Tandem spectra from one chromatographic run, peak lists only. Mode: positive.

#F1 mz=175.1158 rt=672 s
| m/z | rel. int. |
|---|---|
| 118.9633 | 6 |
| 132.9789 | 8 |
| 146.9946 | 10 |
| 158.9947 | 6 |
| 161.0103 | 100 |
| 175.1121 | 11 |

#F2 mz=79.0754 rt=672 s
| m/z | rel. int. |
|---|---|
| 61.0109 | 34 |
| 62.0187 | 8 |
| 62.9901 | 4 |
| 63.9979 | 100 |

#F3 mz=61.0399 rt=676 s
| m/z | rel. int. |
|---|---|
| 61.0109 | 42 |
| 61.0287 | 9 |
| 61.0399 | 65 |
| 61.0651 | 100 |
| 61.0844 | 33 |

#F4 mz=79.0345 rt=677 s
| m/z | rel. int. |
|---|---|
| 61.0109 | 34 |
| 62.0187 | 8 |
| 62.9901 | 4 |
| 63.9979 | 100 |

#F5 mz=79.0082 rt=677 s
| m/z | rel. int. |
|---|---|
| 61.0109 | 35 |
| 62.0187 | 8 |
| 62.9901 | 4 |
| 63.9979 | 100 |

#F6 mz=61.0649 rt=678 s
| m/z | rel. int. |
|---|---|
| 61.0109 | 34 |
| 61.0399 | 53 |
| 61.0651 | 100 |
| 61.0844 | 27 |

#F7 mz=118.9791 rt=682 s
| m/z | rel. int. |
|---|---|
| 56.9425 | 4 |
| 72.9372 | 4 |
| 90.9479 | 8 |
| 91.0544 | 100 |
| 102.9479 | 4 |
| 104.9636 | 15 |
| 117.0702 | 4 |

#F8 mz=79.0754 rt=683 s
| m/z | rel. int. |
|---|---|
| 61.0109 | 35 |
| 62.0187 | 8 |
| 62.9901 | 4 |
| 63.9979 | 100 |

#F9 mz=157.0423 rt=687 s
| m/z | rel. int. |
|---|---|
| 92.0577 | 1 |
| 119.0686 | 23 |
| 120.0764 | 34 |
| 129.0280 | 1 |
| 157.0424 | 100 |

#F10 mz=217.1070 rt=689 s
| m/z | rel. int. |
|---|---|
| 55.0545 | 4 |
| 83.0492 | 6 |
| 83.0856 | 4 |
| 85.0650 | 5 |
| 87.0442 | 3 |
| 89.0234 | 3 |
| 101.0599 | 4 |
| 111.0442 | 20 |
| 127.0756 | 4 |
| 129.0549 | 5 |
| 155.0705 | 88 |
| 173.0811 | 19 |
| 185.0181 | 5 |
| 199.0966 | 3 |
| 217.1059 | 100 |

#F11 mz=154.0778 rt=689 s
| m/z | rel. int. |
|---|---|
| 91.0543 | 4 |
| 118.0653 | 68 |
| 119.0731 | 100 |

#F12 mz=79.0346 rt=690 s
| m/z | rel. int. |
|---|---|
| 61.0108 | 35 |
| 62.0187 | 8 |
| 62.9901 | 4 |
| 63.9979 | 100 |

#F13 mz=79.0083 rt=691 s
| m/z | rel. int. |
|---|---|
| 61.0108 | 35 |
| 62.0187 | 9 |
| 62.9901 | 4 |
| 63.9979 | 100 |

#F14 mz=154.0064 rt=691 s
| m/z | rel. int. |
|---|---|
| 91.0543 | 4 |
| 118.0653 | 68 |
| 119.0731 | 100 |

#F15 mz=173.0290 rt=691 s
| m/z | rel. int. |
|---|---|
| 111.0442 | 3 |
| 116.9663 | 6 |
| 130.9820 | 9 |
| 141.0104 | 4 |
| 144.9977 | 10 |
| 155.0705 | 3 |
| 156.9978 | 6 |
| 159.0133 | 100 |
| 173.0291 | 11 |

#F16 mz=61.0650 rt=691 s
| m/z | rel. int. |
|---|---|
| 61.0109 | 35 |
| 61.0399 | 50 |
| 61.0650 | 100 |
| 61.0844 | 26 |

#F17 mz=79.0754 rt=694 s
| m/z | rel. int. |
|---|---|
| 61.0109 | 34 |
| 62.0187 | 9 |
| 62.9901 | 4 |
| 63.9979 | 100 |

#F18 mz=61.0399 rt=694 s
| m/z | rel. int. |
|---|---|
| 61.0109 | 38 |
| 61.0399 | 53 |
| 61.0651 | 100 |
| 61.0844 | 28 |

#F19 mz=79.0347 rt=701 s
| m/z | rel. int. |
|---|---|
| 61.0108 | 33 |
| 62.0187 | 8 |
| 62.9901 | 4 |
| 63.9979 | 100 |

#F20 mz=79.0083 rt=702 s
| m/z | rel. int. |
|---|---|
| 61.0108 | 35 |
| 62.0187 | 8 |
| 62.9901 | 4 |
| 63.9979 | 100 |

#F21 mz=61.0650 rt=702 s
| m/z | rel. int. |
|---|---|
| 61.0109 | 50 |
| 61.0399 | 62 |
| 61.0650 | 100 |
| 61.0844 | 30 |

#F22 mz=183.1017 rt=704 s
| m/z | rel. int. |
|---|---|
| 57.0702 | 10 |
| 81.0700 | 11 |
| 85.0650 | 8 |
| 93.0701 | 9 |
| 95.0495 | 13 |
| 95.0860 | 30 |
| 98.9845 | 17 |
| 99.0443 | 29 |
| 104.9636 | 17 |
| 105.0337 | 12 |
| 109.1014 | 18 |
| 119.0859 | 12 |
| 123.0806 | 49 |
| 125.0599 | 11 |
| 127.0755 | 12 |
| 137.0964 | 41 |
| 141.0912 | 11 |
| 147.0808 | 8 |
| 150.9512 | 12 |
| 150.9693 | 9 |
| 151.0394 | 11 |
| 155.0857 | 8 |
| 155.1068 | 12 |
| 165.0911 | 38 |
| 166.9851 | 14 |
| 169.0867 | 9 |
| 171.0130 | 12 |
| 183.1019 | 100 |

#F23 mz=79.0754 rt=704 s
| m/z | rel. int. |
|---|---|
| 61.0108 | 35 |
| 62.0187 | 9 |
| 62.9901 | 4 |
| 63.9979 | 100 |

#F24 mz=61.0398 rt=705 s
| m/z | rel. int. |
|---|---|
| 61.0109 | 39 |
| 61.0399 | 53 |
| 61.0650 | 100 |
| 61.0844 | 26 |

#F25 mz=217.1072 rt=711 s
| m/z | rel. int. |
|---|---|
| 55.0545 | 3 |
| 83.0493 | 6 |
| 83.0857 | 4 |
| 85.0649 | 3 |
| 89.0234 | 3 |
| 89.0599 | 3 |
| 101.0599 | 4 |
| 111.0442 | 19 |
| 127.0756 | 3 |
| 129.0547 | 6 |
| 155.0705 | 77 |
| 173.0811 | 18 |
| 199.0969 | 4 |
| 217.1058 | 100 |

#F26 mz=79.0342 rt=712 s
| m/z | rel. int. |
|---|---|
| 61.0108 | 35 |
| 62.0186 | 8 |
| 62.9901 | 4 |
| 63.9979 | 100 |

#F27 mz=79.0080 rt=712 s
| m/z | rel. int. |
|---|---|
| 61.0108 | 35 |
| 62.0187 | 9 |
| 62.9901 | 3 |
| 63.9979 | 100 |

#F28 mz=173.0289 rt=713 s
| m/z | rel. int. |
|---|---|
| 111.0442 | 4 |
| 116.9663 | 5 |
| 130.9820 | 9 |
| 144.9977 | 10 |
| 155.0705 | 4 |
| 156.9978 | 6 |
| 159.0133 | 100 |
| 173.0291 | 11 |

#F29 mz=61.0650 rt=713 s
| m/z | rel. int. |
|---|---|
| 61.0109 | 44 |
| 61.0399 | 52 |
| 61.0651 | 100 |
| 61.0844 | 27 |

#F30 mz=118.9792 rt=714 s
| m/z | rel. int. |
|---|---|
| 56.9425 | 4 |
| 72.9372 | 4 |
| 90.9479 | 8 |
| 91.0545 | 100 |
| 104.9636 | 12 |
| 117.0701 | 4 |

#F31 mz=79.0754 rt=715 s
| m/z | rel. int. |
|---|---|
| 61.0109 | 35 |
| 62.0187 | 8 |
| 62.9901 | 4 |
| 63.9979 | 100 |

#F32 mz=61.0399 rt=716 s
| m/z | rel. int. |
|---|---|
| 61.0109 | 35 |
| 61.0399 | 47 |
| 61.0650 | 100 |
| 61.0844 | 25 |

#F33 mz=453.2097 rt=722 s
| m/z | rel. int. |
|---|---|
| 50.9382 | 1 |
| 69.0336 | 1 |
| 86.0882 | 1 |
| 127.0388 | 2 |
| 148.9749 | 2 |
| 174.9691 | 14 |
| 176.9695 | 15 |
| 179.9882 | 1 |
| 180.8938 | 1 |
| 188.9692 | 1 |
| 193.9429 | 1 |
| 194.9353 | 1 |
| 208.0226 | 3 |
| 222.9454 | 1 |
| 224.9450 | 2 |
| 254.9532 | 1 |
| 272.9195 | 1 |
| 272.9638 | 1 |
| 314.9328 | 4 |
| 353.4101 | 1 |
| 395.2149 | 2 |
| 421.2038 | 1 |
| 422.0065 | 1 |
| 435.2205 | 3 |
| 453.2103 | 100 |

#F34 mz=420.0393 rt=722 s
| m/z | rel. int. |
|---|---|
| 85.0285 | 22 |
| 123.0023 | 6 |
| 165.0132 | 7 |
| 184.9761 | 8 |
| 202.9866 | 29 |
| 203.0087 | 7 |
| 204.0120 | 4 |
| 221.0190 | 83 |
| 222.0224 | 76 |
| 238.9851 | 100 |
| 239.9884 | 98 |

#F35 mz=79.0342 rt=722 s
| m/z | rel. int. |
|---|---|
| 61.0109 | 34 |
| 62.0187 | 9 |
| 62.9901 | 4 |
| 63.9979 | 100 |

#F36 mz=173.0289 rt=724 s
| m/z | rel. int. |
|---|---|
| 111.0442 | 5 |
| 116.9663 | 5 |
| 130.9820 | 9 |
| 144.9977 | 9 |
| 155.0705 | 5 |
| 156.9978 | 6 |
| 159.0133 | 100 |
| 173.0291 | 12 |

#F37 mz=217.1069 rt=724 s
| m/z | rel. int. |
|---|---|
| 55.0545 | 3 |
| 83.0493 | 5 |
| 83.0856 | 3 |
| 85.0650 | 3 |
| 87.0443 | 3 |
| 89.0236 | 3 |
| 89.0598 | 2 |
| 101.0599 | 3 |
| 111.0443 | 17 |
| 127.0755 | 3 |
| 129.0548 | 6 |
| 155.0705 | 70 |
| 173.0812 | 15 |
| 184.9818 | 16 |
| 198.9975 | 7 |
| 199.0968 | 3 |
| 217.1058 | 100 |

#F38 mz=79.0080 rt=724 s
| m/z | rel. int. |
|---|---|
| 61.0108 | 34 |
| 62.0187 | 8 |
| 62.9901 | 3 |
| 63.9979 | 100 |

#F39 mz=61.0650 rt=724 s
| m/z | rel. int. |
|---|---|
| 61.0109 | 44 |
| 61.0399 | 51 |
| 61.0651 | 100 |
| 61.0844 | 29 |

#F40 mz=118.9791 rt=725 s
| m/z | rel. int. |
|---|---|
| 72.9373 | 3 |
| 90.9479 | 7 |
| 91.0544 | 100 |
| 104.9636 | 13 |
| 117.0701 | 4 |

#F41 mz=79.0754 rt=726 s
| m/z | rel. int. |
|---|---|
| 61.0109 | 35 |
| 62.0187 | 8 |
| 62.9901 | 4 |
| 63.9979 | 100 |

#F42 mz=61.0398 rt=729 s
| m/z | rel. int. |
|---|---|
| 61.0109 | 39 |
| 61.0399 | 47 |
| 61.0650 | 100 |
| 61.0844 | 26 |

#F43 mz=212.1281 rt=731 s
| m/z | rel. int. |
|---|---|
| 55.0546 | 6 |
| 60.0559 | 10 |
| 69.0700 | 18 |
| 81.0700 | 15 |
| 93.0700 | 7 |
| 94.0653 | 20 |
| 95.0857 | 8 |
| 97.1014 | 7 |
| 107.0857 | 12 |
| 108.9025 | 6 |
| 111.1172 | 6 |
| 119.0607 | 21 |
| 121.1015 | 31 |
| 126.0917 | 12 |
| 131.0858 | 13 |
| 139.1120 | 15 |
| 149.0963 | 100 |
| 152.1073 | 6 |
| 166.1227 | 6 |
| 167.1072 | 43 |
| 177.0912 | 7 |
| 177.1644 | 11 |
| 181.9888 | 6 |
| 194.1180 | 14 |
| 194.1911 | 7 |
| 195.0925 | 8 |
| 195.1018 | 11 |
| 212.1286 | 45 |

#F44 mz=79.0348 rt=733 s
| m/z | rel. int. |
|---|---|
| 61.0108 | 34 |
| 62.0187 | 9 |
| 62.9901 | 3 |
| 63.9979 | 100 |

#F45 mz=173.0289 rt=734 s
| m/z | rel. int. |
|---|---|
| 111.0442 | 4 |
| 116.9663 | 6 |
| 130.9820 | 9 |
| 144.9977 | 10 |
| 155.0705 | 4 |
| 156.9978 | 6 |
| 159.0133 | 100 |
| 173.0290 | 12 |

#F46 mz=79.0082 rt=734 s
| m/z | rel. int. |
|---|---|
| 61.0108 | 34 |
| 62.0186 | 9 |
| 62.9901 | 4 |
| 63.9979 | 100 |

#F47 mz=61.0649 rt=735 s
| m/z | rel. int. |
|---|---|
| 61.0109 | 44 |
| 61.0399 | 51 |
| 61.0650 | 100 |
| 61.0843 | 23 |

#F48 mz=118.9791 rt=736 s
| m/z | rel. int. |
|---|---|
| 56.9425 | 4 |
| 72.9372 | 5 |
| 90.9478 | 8 |
| 91.0544 | 100 |
| 104.9636 | 15 |
| 117.0701 | 5 |

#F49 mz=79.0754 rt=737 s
| m/z | rel. int. |
|---|---|
| 61.0109 | 34 |
| 62.0187 | 9 |
| 62.9901 | 4 |
| 63.9979 | 100 |

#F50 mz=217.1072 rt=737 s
| m/z | rel. int. |
|---|---|
| 55.0545 | 3 |
| 83.0492 | 4 |
| 83.0857 | 5 |
| 85.0649 | 4 |
| 87.0443 | 3 |
| 89.0235 | 3 |
| 101.0599 | 3 |
| 111.0443 | 17 |
| 127.0755 | 3 |
| 129.0547 | 6 |
| 155.0705 | 80 |
| 173.0812 | 18 |
| 184.9816 | 5 |
| 198.9973 | 3 |
| 199.0969 | 4 |
| 217.1059 | 100 |

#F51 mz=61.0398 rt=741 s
| m/z | rel. int. |
|---|---|
| 61.0109 | 31 |
| 61.0399 | 46 |
| 61.0651 | 100 |
| 61.0844 | 20 |

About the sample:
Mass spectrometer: Q Exactive HF
Method: LC-HRMS Q Exactive HF, positive mode
Material: river surface water
Extract: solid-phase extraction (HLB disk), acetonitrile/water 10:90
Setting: river, Luxembourg monitoring
Project: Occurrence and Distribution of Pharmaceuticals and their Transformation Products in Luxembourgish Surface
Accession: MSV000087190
